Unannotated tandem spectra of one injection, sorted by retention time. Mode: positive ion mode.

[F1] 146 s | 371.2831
mz = [351.0128, 337.1190, 333.2025, 308.0877, 285.0949, 272.0521, 239.1354, 222.1418, 177.1106, 133.0837]
I = [39, 41, 49, 52, 55, 52, 46, 46, 76, 100]

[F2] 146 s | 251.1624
mz = [249.1133, 241.1255, 237.0881, 209.1071, 195.0687, 191.0180, 154.9842, 132.0762, 100.0596, 98.9796]
I = [100, 55, 64, 65, 55, 70, 68, 70, 59, 62]

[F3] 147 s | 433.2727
mz = [395.0536, 368.9848, 345.0689, 321.6829, 314.0652, 272.1703, 245.0629, 187.1023, 186.8329, 175.0322]
I = [94, 96, 100, 100, 92, 92, 98, 90, 92, 90]

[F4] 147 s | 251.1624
mz = [249.1139, 233.0727, 232.0954, 198.1213, 195.0687, 182.0869, 176.0816, 161.0251, 156.9925, 120.0758]
I = [76, 93, 78, 80, 71, 100, 80, 64, 75, 67]

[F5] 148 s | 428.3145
mz = [426.2581, 411.2214, 399.0985, 393.2125, 364.0661, 241.1469, 205.1290, 188.0754, 155.0735, 139.0406]
I = [11, 100, 12, 10, 12, 10, 12, 10, 10, 13]

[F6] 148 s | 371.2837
mz = [369.1569, 354.1667, 349.0469, 326.0055, 191.0923, 179.1129, 177.1095, 133.0794, 121.0679, 117.0681]
I = [52, 51, 60, 51, 52, 54, 100, 52, 55, 60]

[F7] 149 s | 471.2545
mz = [469.1615, 456.2578, 455.2477, 446.8015, 407.2545, 407.1822, 283.1587, 261.1319, 234.1040, 231.1204]
I = [100, 58, 90, 39, 44, 40, 62, 66, 38, 38]

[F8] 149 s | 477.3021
mz = [465.2661, 451.0941, 396.2058, 382.9922, 381.0124, 345.0581, 289.0977, 265.0829, 231.0992, 181.0492]
I = [100, 70, 75, 65, 67, 79, 83, 65, 71, 81]

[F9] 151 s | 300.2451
mz = [281.0837, 272.1573, 269.0636, 257.2571, 257.2354, 240.9989, 210.0608, 196.0762, 170.0603, 145.0515]
I = [57, 49, 52, 100, 47, 49, 64, 56, 55, 53]

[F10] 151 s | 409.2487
mz = [407.1863, 361.0424, 321.0765, 298.1236, 278.1653, 260.1592, 243.0546, 232.0561, 231.0235, 124.0398]
I = [71, 59, 44, 46, 100, 53, 53, 46, 52, 53]

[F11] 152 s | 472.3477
mz = [470.1662, 456.2498, 455.2486, 393.2165, 350.1819, 349.1793, 283.0691, 282.0621, 209.0755, 195.1188]
I = [18, 34, 100, 11, 11, 11, 10, 10, 12, 11]

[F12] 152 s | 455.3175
mz = [453.2419, 387.0923, 283.1491, 268.1666, 261.1349, 261.0706, 243.1228, 177.1184, 145.0865, 129.0633]
I = [100, 87, 85, 98, 85, 89, 89, 85, 98, 87]

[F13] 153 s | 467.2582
mz = [427.1008, 424.1570, 420.1295, 380.2355, 281.1370, 261.2989, 215.0014, 132.0625, 123.0444, 119.0465]
I = [84, 81, 87, 97, 100, 75, 74, 90, 76, 71]

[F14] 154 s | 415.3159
mz = [413.7578, 393.4019, 381.0664, 358.9730, 336.1623, 327.2023, 306.0929, 295.1416, 177.1132, 133.0835]
I = [40, 37, 41, 40, 36, 90, 37, 41, 63, 100]

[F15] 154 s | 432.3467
mz = [416.2540, 415.2513, 377.2261, 373.1401, 341.2715, 280.0768, 242.1214, 221.1344, 193.0614, 133.0889]
I = [16, 100, 5, 5, 6, 5, 6, 6, 5, 8]

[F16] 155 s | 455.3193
mz = [444.2134, 305.1500, 281.1351, 243.0606, 229.1216, 211.0916, 173.0840, 133.0867, 117.8445, 111.0433]
I = [79, 80, 90, 77, 80, 77, 87, 88, 100, 97]

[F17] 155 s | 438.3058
mz = [436.7455, 410.2191, 392.1332, 381.2372, 376.9788, 277.1867, 208.0752, 175.0795, 174.0357, 123.0421]
I = [72, 65, 100, 59, 72, 74, 59, 84, 78, 65]

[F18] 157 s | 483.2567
mz = [483.2540, 388.1036, 363.1028, 315.1238, 289.1115, 226.0837, 203.0539, 194.0502, 137.0594, 112.0776]
I = [39, 43, 44, 100, 40, 44, 41, 37, 36, 36]

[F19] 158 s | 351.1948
mz = [333.1630, 313.1987, 305.0915, 302.8709, 289.1284, 229.9723, 171.1471, 127.0389, 122.0708, 87.9583]
I = [92, 92, 90, 85, 100, 83, 85, 77, 90, 79]

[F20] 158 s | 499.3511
mz = [456.2843, 453.2098, 331.0342, 301.9987, 272.1018, 243.0983, 225.1212, 210.0265, 207.0950, 133.0851]
I = [69, 67, 61, 62, 100, 64, 77, 66, 62, 61]

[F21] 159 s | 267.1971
mz = [265.2579, 265.0991, 249.1427, 222.0975, 222.0026, 212.0905, 207.0948, 143.0919, 109.1037, 95.0867]
I = [79, 77, 89, 80, 80, 82, 80, 100, 82, 95]

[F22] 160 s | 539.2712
mz = [537.2218, 499.5108, 395.1842, 392.1242, 380.0222, 367.1103, 324.1469, 283.1414, 161.0631, 113.0572]
I = [100, 56, 54, 48, 49, 49, 54, 79, 56, 51]

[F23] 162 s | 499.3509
mz = [497.2418, 305.1556, 304.7784, 271.1095, 261.1363, 188.1028, 137.0681, 137.0325, 122.0375, 90.0157]
I = [52, 59, 36, 53, 100, 49, 37, 36, 36, 35]

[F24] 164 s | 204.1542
mz = [202.1785, 187.0917, 186.1184, 184.9612, 158.1159, 158.0617, 152.0674, 147.1168, 105.0085, 96.9353]
I = [39, 41, 46, 40, 100, 39, 41, 39, 35, 39]

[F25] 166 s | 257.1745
mz = [255.1228, 239.1671, 238.0665, 221.0753, 197.0778, 176.1159, 167.1017, 152.1457, 128.0613, 95.0866]
I = [100, 56, 65, 48, 80, 51, 62, 48, 46, 49]

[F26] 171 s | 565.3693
mz = [563.1717, 428.7732, 416.2520, 343.1047, 333.1995, 328.1188, 317.1984, 291.0945, 181.0484, 168.9983]
I = [59, 59, 57, 57, 59, 59, 71, 100, 61, 57]

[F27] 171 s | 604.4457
mz = [589.3298, 588.3275, 587.3251, 564.1707, 543.2966, 538.1766, 414.0340, 393.2118, 349.1837, 253.1512]
I = [15, 43, 100, 16, 13, 10, 10, 14, 12, 10]

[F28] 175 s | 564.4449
mz = [549.3286, 548.3342, 547.3303, 503.3082, 353.2192, 309.1859, 221.1397, 181.0546, 177.1108, 133.0875]
I = [19, 25, 100, 9, 13, 8, 11, 9, 13, 17]

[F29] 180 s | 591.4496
mz = [548.3385, 459.2766, 327.1935, 309.1817, 265.1602, 222.1449, 221.1369, 177.1102, 151.0432, 133.0858]
I = [40, 49, 49, 81, 46, 50, 60, 100, 39, 50]

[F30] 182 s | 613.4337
mz = [571.1680, 552.5497, 425.6544, 423.1699, 367.2122, 357.1354, 351.1098, 348.1589, 310.9026, 267.1507]
I = [68, 71, 63, 72, 100, 76, 84, 71, 73, 65]

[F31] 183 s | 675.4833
mz = [673.3439, 673.2018, 544.1663, 393.2051, 361.1317, 356.9964, 306.1627, 177.1080, 163.0753, 137.0579]
I = [100, 41, 40, 35, 33, 37, 36, 59, 34, 46]

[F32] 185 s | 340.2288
mz = [338.1837, 337.6629, 330.1915, 329.6874, 323.2235, 307.1729, 271.1702, 241.1340, 196.0597, 133.0846]
I = [57, 58, 60, 64, 67, 61, 63, 100, 61, 62]

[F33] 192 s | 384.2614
mz = [382.2198, 382.1891, 381.7252, 381.7004, 373.7146, 373.2133, 349.1892, 263.1501, 211.0939, 210.1178]
I = [87, 38, 41, 39, 84, 100, 34, 40, 41, 47]

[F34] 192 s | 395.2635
mz = [393.1890, 363.1602, 316.1185, 300.1379, 261.0391, 252.1297, 243.1172, 230.1114, 211.0964, 145.0964]
I = [52, 45, 47, 40, 47, 100, 50, 50, 62, 43]

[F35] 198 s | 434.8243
mz = [433.2447, 426.2495, 407.7652, 406.2412, 391.1993, 331.1792, 296.1585, 283.1834, 219.1243, 200.1099]
I = [74, 83, 66, 100, 84, 73, 65, 84, 66, 68]

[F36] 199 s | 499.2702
mz = [478.2212, 449.1816, 385.0828, 347.9997, 301.0484, 269.0769, 242.2241, 237.0884, 218.1060, 119.0901]
I = [100, 38, 40, 39, 46, 39, 39, 39, 40, 44]

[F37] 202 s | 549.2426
mz = [547.4600, 546.1693, 544.1620, 499.2354, 488.2469, 423.2071, 391.0297, 371.2172, 223.0714, 183.0524]
I = [72, 63, 64, 66, 100, 64, 62, 66, 64, 78]

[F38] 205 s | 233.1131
mz = [220.1300, 217.0964, 194.9552, 193.0841, 177.0314, 157.1426, 153.1247, 138.0595, 110.9723, 87.9864]
I = [75, 60, 60, 54, 76, 65, 54, 59, 100, 86]

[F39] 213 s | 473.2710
mz = [395.6631, 385.1448, 371.1901, 349.1793, 291.8279, 265.1615, 261.1339, 241.8030, 225.1089, 195.1271]
I = [77, 70, 66, 83, 64, 69, 66, 64, 64, 100]

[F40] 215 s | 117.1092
mz = [110.9742, 109.0268, 89.7515]
I = [68, 94, 100]

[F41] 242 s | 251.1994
mz = [249.1457, 249.1059, 235.1308, 233.1468, 231.1139, 179.0568, 178.9663, 162.0519, 152.0720, 134.1563]
I = [100, 66, 61, 69, 67, 59, 77, 72, 64, 80]

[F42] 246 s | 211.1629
mz = [209.1108, 199.9633, 187.7946, 177.0576, 163.1104, 149.0566, 149.0177, 143.9860, 129.0566, 119.0489]
I = [79, 79, 61, 100, 69, 71, 77, 76, 61, 82]

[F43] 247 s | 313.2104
mz = [311.1657, 263.1749, 239.1029, 223.1340, 222.0295, 213.1993, 212.1998, 133.1007, 133.0663, 123.9026]
I = [25, 22, 18, 23, 21, 17, 100, 21, 19, 24]

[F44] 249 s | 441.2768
mz = [417.9666, 351.2368, 327.1962, 277.2103, 277.1010, 272.1048, 243.1447, 213.0684, 167.1045, 99.8926]
I = [100, 83, 87, 89, 80, 93, 83, 81, 83, 83]

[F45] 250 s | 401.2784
mz = [399.2095, 387.1427, 368.1440, 365.2819, 363.2613, 319.1925, 233.0846, 166.0870, 138.8200, 111.0390]
I = [75, 85, 100, 75, 76, 75, 73, 90, 73, 92]

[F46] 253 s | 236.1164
mz = [224.7387, 214.0854, 167.9337, 167.0400, 167.0014, 163.0733, 161.0731, 155.0680, 152.0868, 137.0554]
I = [54, 79, 68, 57, 85, 100, 65, 76, 53, 53]

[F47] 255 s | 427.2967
mz = [425.2459, 412.1924, 395.2392, 347.1827, 330.9465, 322.0111, 279.1217, 228.0804, 221.1699, 211.0973]
I = [100, 28, 30, 27, 26, 30, 27, 29, 35, 33]

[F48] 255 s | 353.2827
mz = [351.2126, 328.1251, 286.0869, 277.2032, 276.2035, 275.1626, 255.8013, 253.1378, 191.0041, 142.9227]
I = [100, 45, 45, 50, 45, 48, 50, 47, 47, 57]

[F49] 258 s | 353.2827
mz = [351.2142, 351.1722, 335.2177, 333.2021, 319.1178, 274.1599, 257.1749, 217.1161, 204.0727, 137.0926]
I = [100, 41, 37, 44, 47, 40, 58, 44, 55, 47]

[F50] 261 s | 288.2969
mz = [271.2455, 264.2307, 252.2293, 249.1480, 249.0977, 233.1877, 201.0758, 137.0622, 112.9723, 101.8992]
I = [38, 42, 100, 78, 39, 39, 38, 48, 69, 47]

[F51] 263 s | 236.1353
mz = [232.1011, 231.0411, 227.0553, 221.1105, 217.1189, 213.0940, 199.0576, 193.1156, 163.0718, 153.0256]
I = [64, 74, 84, 98, 90, 81, 72, 100, 55, 64]

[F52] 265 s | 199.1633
mz = [197.0913, 195.0627, 182.9629, 171.1334, 158.0036, 153.0896, 143.1082, 125.0960, 116.9752, 105.0734]
I = [37, 42, 26, 47, 34, 32, 36, 100, 42, 32]

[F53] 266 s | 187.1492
mz = [185.1069, 178.2028, 170.0884, 146.1018, 145.1077, 139.9993, 139.0098, 127.0519, 107.0532, 105.0265]
I = [54, 32, 65, 47, 45, 34, 100, 48, 30, 50]

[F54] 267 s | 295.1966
mz = [293.2379, 293.1704, 293.1064, 283.2120, 247.1757, 213.0878, 211.9390, 160.1337, 123.1213, 108.0623]
I = [55, 51, 56, 73, 48, 64, 50, 100, 56, 57]

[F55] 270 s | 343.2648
mz = [341.2820, 341.2268, 328.2472, 327.2096, 323.1258, 318.0731, 293.2103, 283.1086, 223.0410, 99.0804]
I = [93, 97, 83, 88, 90, 97, 90, 100, 88, 85]

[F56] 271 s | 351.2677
mz = [325.0244, 315.1621, 294.0648, 291.1543, 263.0641, 217.1862, 194.9737, 184.9900, 136.0946, 93.0713]
I = [100, 79, 89, 89, 91, 86, 74, 82, 82, 82]

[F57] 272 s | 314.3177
mz = [296.2577, 279.2492, 278.2459, 276.2010, 275.7038, 248.2314, 157.0844, 147.1138, 125.0913, 112.0856]
I = [26, 26, 100, 22, 28, 22, 37, 24, 31, 24]

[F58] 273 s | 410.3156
mz = [407.2762, 395.2899, 366.6709, 363.2075, 313.0002, 242.1395, 238.1550, 225.1143, 133.8796, 130.9986]
I = [95, 89, 92, 89, 89, 87, 78, 79, 100, 81]

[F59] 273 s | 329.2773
mz = [311.2141, 311.1826, 298.9170, 294.2219, 293.2078, 211.1340, 194.0938, 157.1143, 157.0869, 155.1039]
I = [68, 32, 30, 37, 68, 100, 31, 32, 32, 30]

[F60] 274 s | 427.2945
mz = [399.7219, 384.8001, 382.1691, 357.0930, 334.7545, 329.2177, 315.0809, 275.1291, 232.1221, 139.1060]
I = [97, 98, 80, 79, 100, 84, 85, 85, 80, 77]

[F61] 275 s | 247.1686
mz = [245.0975, 233.0053, 209.0980, 205.9303, 198.7768, 190.1220, 162.1024, 156.0486, 151.1089, 94.0627]
I = [79, 75, 100, 90, 68, 78, 75, 78, 69, 66]

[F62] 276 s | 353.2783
mz = [351.2820, 351.2140, 351.1758, 332.6679, 318.6980, 273.9059, 269.1151, 262.0935, 220.1024, 171.0996]
I = [16, 100, 19, 16, 16, 21, 19, 18, 17, 20]

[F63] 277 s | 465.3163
mz = [463.2534, 462.2264, 449.2435, 424.2670, 403.2472, 390.4071, 381.0696, 351.1688, 324.2358, 323.1939]
I = [83, 67, 65, 67, 70, 85, 100, 79, 62, 62]

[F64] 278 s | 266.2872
mz = [264.1339, 249.1489, 237.0296, 234.2192, 221.2142, 219.0293, 214.0393, 144.9904, 128.9862, 104.0662]
I = [98, 69, 89, 76, 75, 89, 100, 65, 75, 87]

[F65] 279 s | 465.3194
mz = [463.2714, 432.1823, 419.1221, 404.1991, 388.1692, 250.1575, 245.0751, 232.0527, 171.1026, 160.1322]
I = [100, 69, 70, 70, 70, 69, 76, 77, 64, 65]

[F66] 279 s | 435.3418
mz = [420.2555, 354.8482, 344.0821, 323.1762, 300.7266, 238.1216, 193.9804, 172.1060, 135.0775, 119.0855]
I = [91, 88, 95, 84, 84, 100, 83, 81, 97, 95]

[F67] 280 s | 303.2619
mz = [285.2053, 284.2549, 283.1956, 270.9465, 266.2443, 249.2328, 183.1703, 142.1598, 127.1507, 121.0654]
I = [54, 100, 57, 53, 98, 46, 71, 52, 45, 65]

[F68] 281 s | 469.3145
mz = [467.2633, 467.2521, 453.3102, 339.1675, 309.2303, 297.0894, 255.8040, 186.0363, 127.1125, 115.0376]
I = [52, 100, 50, 53, 47, 51, 73, 48, 55, 58]

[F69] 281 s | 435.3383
mz = [433.2713, 409.2798, 347.1475, 343.3053, 267.1794, 245.1839, 238.0814, 233.1086, 184.9468, 102.8475]
I = [93, 91, 73, 84, 70, 80, 77, 81, 69, 100]

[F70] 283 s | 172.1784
mz = [155.1130, 154.0713, 149.0101, 143.0917, 142.1252, 128.9818, 118.1319]
I = [74, 98, 53, 16, 100, 55, 48]

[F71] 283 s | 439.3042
mz = [437.2338, 421.3620, 323.1191, 310.0888, 298.1924, 253.1283, 221.0900, 155.1180, 137.0647, 107.0904]
I = [72, 78, 78, 68, 69, 71, 90, 90, 100, 90]

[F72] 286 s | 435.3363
mz = [433.2518, 399.2408, 380.1261, 379.2614, 375.2183, 371.2237, 285.1313, 247.1823, 235.1007, 209.0865]
I = [100, 64, 44, 42, 44, 48, 44, 43, 51, 47]

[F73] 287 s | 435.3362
mz = [433.2589, 433.2141, 398.2993, 397.0889, 391.2690, 313.6911, 277.1799, 275.0107, 167.1042, 121.0458]
I = [100, 92, 62, 56, 62, 56, 60, 65, 55, 62]

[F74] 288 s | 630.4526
mz = [628.3436, 627.2989, 621.4837, 613.3198, 607.2923, 588.7460, 399.7264, 221.1323, 133.0799, 107.0945]
I = [95, 100, 99, 84, 67, 83, 95, 73, 78, 66]

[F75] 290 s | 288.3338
mz = [286.2850, 273.1842, 254.2468, 245.0748, 231.1559, 227.0923, 225.9093, 165.0446, 106.0850, 100.1191]
I = [55, 100, 50, 46, 36, 35, 36, 38, 36, 35]

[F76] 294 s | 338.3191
mz = [309.1742, 309.0762, 301.1714, 277.1397, 275.1687, 247.2040, 247.1290, 246.0945, 213.1025, 96.1099]
I = [76, 71, 71, 65, 76, 62, 71, 72, 71, 100]

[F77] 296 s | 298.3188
mz = [296.1499, 280.2626, 263.2281, 258.2409, 257.2339, 201.0416, 169.0904, 165.0725, 147.1185, 96.9936]
I = [51, 100, 48, 55, 59, 56, 55, 55, 59, 47]

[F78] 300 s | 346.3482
mz = [319.1985, 298.2357, 253.2604, 242.2351, 228.1998, 218.0783, 210.2589, 193.0413, 181.0108, 153.8312]
I = [61, 78, 58, 60, 100, 69, 83, 57, 61, 72]

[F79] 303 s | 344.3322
mz = [344.3282, 299.1469, 289.1874, 285.2033, 283.1476, 258.1226, 240.2277, 171.1043, 169.1032, 162.0201]
I = [87, 74, 59, 69, 100, 56, 80, 57, 58, 77]

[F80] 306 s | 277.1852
mz = [275.2801, 275.1117, 260.2048, 257.2670, 239.2058, 219.1844, 211.2062, 179.1066, 177.1146, 119.0220]
I = [55, 52, 57, 100, 59, 56, 53, 69, 67, 60]

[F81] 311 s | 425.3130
mz = [423.1999, 422.1846, 374.2222, 365.7819, 331.1832, 277.2112, 232.7489, 177.1037, 171.1344, 155.1168]
I = [100, 23, 20, 20, 20, 20, 19, 21, 50, 21]

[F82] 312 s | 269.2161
mz = [267.1536, 267.0250, 240.1480, 233.1285, 229.2283, 204.0315, 193.2038, 193.0959, 155.1441, 128.9559]
I = [100, 60, 48, 48, 52, 44, 51, 54, 46, 47]

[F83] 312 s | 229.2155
mz = [222.1134, 213.1450, 208.8868, 207.9617, 186.9539, 180.0769, 161.0895, 159.9750, 151.1129, 110.0381]
I = [82, 89, 77, 73, 69, 100, 73, 73, 74, 77]

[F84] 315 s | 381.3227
mz = [381.3175, 352.9099, 340.1628, 284.1355, 271.3181, 268.1282, 259.1488, 125.0959, 107.9645, 99.0441]
I = [52, 53, 100, 51, 59, 52, 56, 53, 49, 51]

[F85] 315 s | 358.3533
mz = [333.9954, 315.1954, 315.1530, 303.0927, 299.1009, 297.2177, 270.1229, 253.1863, 221.0378, 169.1904]
I = [100, 66, 69, 64, 86, 66, 59, 92, 62, 95]

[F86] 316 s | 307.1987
mz = [305.1447, 291.1978, 291.1557, 272.1284, 265.1516, 264.1059, 257.1121, 231.1241, 155.0968, 151.0100]
I = [69, 82, 83, 100, 92, 75, 87, 65, 79, 72]

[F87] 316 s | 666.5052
mz = [663.8641, 644.2923, 641.6229, 591.7340, 503.8163, 467.2811, 394.1130, 351.2258, 291.1523, 226.1201]
I = [85, 84, 100, 100, 81, 100, 89, 94, 82, 81]

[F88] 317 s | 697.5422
mz = [686.6255, 686.0676, 677.0432, 650.8005, 643.3488, 519.3274, 509.3275, 393.3065, 268.2628, 189.1315]
I = [99, 77, 81, 74, 82, 96, 73, 100, 80, 72]

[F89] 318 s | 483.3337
mz = [481.2704, 397.1768, 393.3193, 371.3322, 333.6682, 248.1796, 239.0634, 181.1331, 164.1167, 112.8805]
I = [100, 45, 39, 37, 40, 42, 48, 44, 38, 37]

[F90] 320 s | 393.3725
mz = [391.2460, 391.2019, 391.0217, 357.2242, 281.2045, 267.0181, 211.0984, 176.1856, 165.0179, 111.0714]
I = [100, 59, 57, 58, 61, 69, 70, 56, 57, 58]

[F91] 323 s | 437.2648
mz = [360.1653, 213.0427, 211.0605, 195.0554, 152.0557, 147.0933, 138.0226, 123.0431, 121.0425, 97.0654]
I = [98, 88, 100, 80, 70, 72, 77, 70, 77, 73]

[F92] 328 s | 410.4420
mz = [395.3274, 369.3757, 365.0930, 349.9371, 315.1499, 273.1375, 243.1271, 181.1789, 171.1168, 135.0790]
I = [72, 73, 87, 82, 92, 77, 100, 87, 80, 73]

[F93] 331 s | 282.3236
mz = [265.2749, 264.2663, 252.2676, 248.2487, 240.9874, 221.0350, 195.1754, 166.1678, 133.0626, 121.0975]
I = [65, 39, 63, 46, 39, 100, 42, 44, 42, 39]

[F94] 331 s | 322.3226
mz = [306.1947, 303.0414, 302.2274, 291.1151, 279.1194, 277.1447, 263.1173, 227.1359, 209.1024, 209.0564]
I = [75, 63, 75, 68, 74, 71, 96, 59, 100, 63]

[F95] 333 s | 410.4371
mz = [391.3091, 357.1584, 319.2254, 306.2399, 279.2423, 252.2341, 238.2118, 235.1991, 217.0821, 131.0820]
I = [83, 83, 88, 86, 88, 83, 88, 88, 100, 75]

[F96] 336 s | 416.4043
mz = [398.2576, 379.2482, 348.2087, 289.0720, 261.1075, 208.1027, 161.1302, 149.0628, 147.0699, 119.0878]
I = [94, 85, 80, 89, 94, 100, 71, 98, 82, 94]

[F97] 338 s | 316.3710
mz = [297.2973, 279.2363, 221.2632, 172.1050, 150.0621, 149.0620, 111.1138, 109.1008, 105.0330, 95.0879]
I = [49, 51, 49, 49, 100, 93, 49, 55, 50, 59]

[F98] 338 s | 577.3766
mz = [575.3552, 574.3693, 521.2935, 389.2655, 355.2249, 337.2116, 315.2208, 312.1369, 311.1213, 233.0698]
I = [24, 14, 17, 13, 14, 15, 14, 30, 100, 13]

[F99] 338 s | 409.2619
mz = [368.2218, 352.1858, 348.2047, 345.1182, 335.0517, 311.1741, 237.1447, 204.1824, 203.1855, 151.0714]
I = [90, 66, 69, 69, 68, 100, 76, 66, 82, 71]

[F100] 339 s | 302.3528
mz = [285.2903, 284.2921, 282.2790, 266.2818, 254.2798, 229.1349, 228.0938, 208.9041, 124.1186, 109.0998]
I = [19, 100, 9, 19, 15, 9, 9, 9, 9, 9]

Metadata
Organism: Homo sapiens
Mass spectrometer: maXis
Study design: Skin swabs from many body sites of two healthy volunteers were analysed by LC-MS/MS to map the molecular composition of the skin surface in 3D. Beauty products used by the subjects and blanks are also included.
Extract: ethanol-water (1:1)
Method: electrospray ionization (positive), C18 reverse phase, maXis Impact
Clinical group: healthy
Material: skin swab
Dataset: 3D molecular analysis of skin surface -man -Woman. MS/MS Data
